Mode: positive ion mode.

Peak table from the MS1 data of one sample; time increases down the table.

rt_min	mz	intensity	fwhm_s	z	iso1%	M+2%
11.41	288.622	9.1e0	6	-	-	-
11.41	178.993	6.1e0	6	-	-	-
11.42	111.523	2.9e1	7	-	-	-
11.42	223.999	5.1e0	6	-	-	-
11.42	130.971	2.9e1	20	-	-	-
11.42	452.248	1.9e1	4	-	-	-
11.42	521.614	4.1e0	4	-	-	-
11.43	529.260	8.1e0	3	-	-	-
11.44	453.266	6.1e0	4	-	-	-
11.45	102.093	7.1e0	3	-	-	-
11.45	204.148	3.0e0	3	-	-	-
11.46	452.256	1.4e1	5	-	-	-
11.46	101.070	1.1e1	4	-	-	-
11.46	538.304	6.1e0	8	-	-	-
11.46	109.022	4.1e0	11	-	-	-
11.47	128.955	3.1e1	15	-	-	-
11.47	143.963	2.3e1	8	-	-	-
11.47	261.221	1.8e1	4	-	-	-
11.47	158.008	1.0e1	3	-	-	-
11.47	240.090	6.1e0	5	-	-	-
11.47	147.969	4.1e0	3	-	-	-
11.47	279.221	3.0e0	4	-	-	-
11.47	103.964	2.0e0	3	-	-	-
11.48	145.963	1.1e1	7	-	-	-
11.48	527.225	6.1e0	3	-	-	-
11.48	224.985	4.1e0	5	-	-	-
11.48	111.670	3.0e0	4	-	-	-
11.48	761.141	2.0e0	6	-	-	-
11.48	482.326	4.1e0	2	-	-	-
11.49	109.527	4.1e0	6	-	-	-
11.49	337.589	2.0e0	5	-	-	-
11.50	102.507	3.0e0	8	-	-	-
11.51	112.160	3.0e0	6	-	-	-
11.52	337.276	2.8e1	9	-	-	-
11.52	479.298	2.7e1	9	-	-	-
11.53	163.994	8.1e0	7	-	-	-
11.53	113.015	1.6e1	12	-	-	-
11.53	137.964	4.1e0	3	-	-	-
11.54	469.238	1.7e1	4	-	-	-
11.54	261.232	9.0e0	2	-	-	-
